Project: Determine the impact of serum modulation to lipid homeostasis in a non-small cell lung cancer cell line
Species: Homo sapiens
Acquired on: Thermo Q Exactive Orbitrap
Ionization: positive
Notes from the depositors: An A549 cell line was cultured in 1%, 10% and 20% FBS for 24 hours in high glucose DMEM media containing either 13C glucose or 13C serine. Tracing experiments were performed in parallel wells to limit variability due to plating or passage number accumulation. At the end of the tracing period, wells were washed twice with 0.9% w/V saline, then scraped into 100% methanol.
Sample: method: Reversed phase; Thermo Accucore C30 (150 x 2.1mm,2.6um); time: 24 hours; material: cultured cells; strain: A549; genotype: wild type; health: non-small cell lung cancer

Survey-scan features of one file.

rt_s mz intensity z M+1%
1467 254.161 1.5e5 - -
1467 957.787 1.5e5 - -
1468 960.858 9.3e5 - -
1468 967.881 6.6e5 1 57
1468 919.872 4.0e5 1 51
1468 556.406 3.5e5 1 29
1468 586.307 3.1e5 - -
1468 923.846 2.6e5 - -
1468 916.799 2.2e5 - -
1468 512.416 1.5e5 - -
1468 356.068 1.4e5 - -
1468 235.119 1.3e5 - -
1468 976.770 1.3e5 1 81
1468 292.133 1.2e5 - -
1468 271.205 1.2e5 - -
1468 901.844 1.2e5 - -
1468 591.225 1.1e5 - -
1468 512.378 1.1e5 - -
1469 963.868 1.2e6 1 66
1469 524.270 8.8e5 1 27
1469 962.864 7.8e5 - -
1469 515.289 6.1e5 - -
1469 702.213 3.6e5 1 60
1469 971.894 2.2e5 1 55
1469 496.275 1.3e5 - -
1469 1015.899 1.3e5 - -
1469 937.795 1.2e5 - -
1469 287.200 1.2e5 - -
1469 606.543 8.9e5 1 47
1469 900.799 8.9e5 1 68
1469 887.778 7.1e5 - -
1469 603.534 3.5e5 1 46
1469 934.782 3.0e5 - -
1469 594.160 2.5e5 - -
1469 904.754 2.3e5 - -
1469 572.326 2.2e5 - -
1469 764.571 1.5e5 - -
1469 972.867 1.5e5 - -
1469 468.389 1.5e5 - -
1469 1036.261 1.3e5 - -
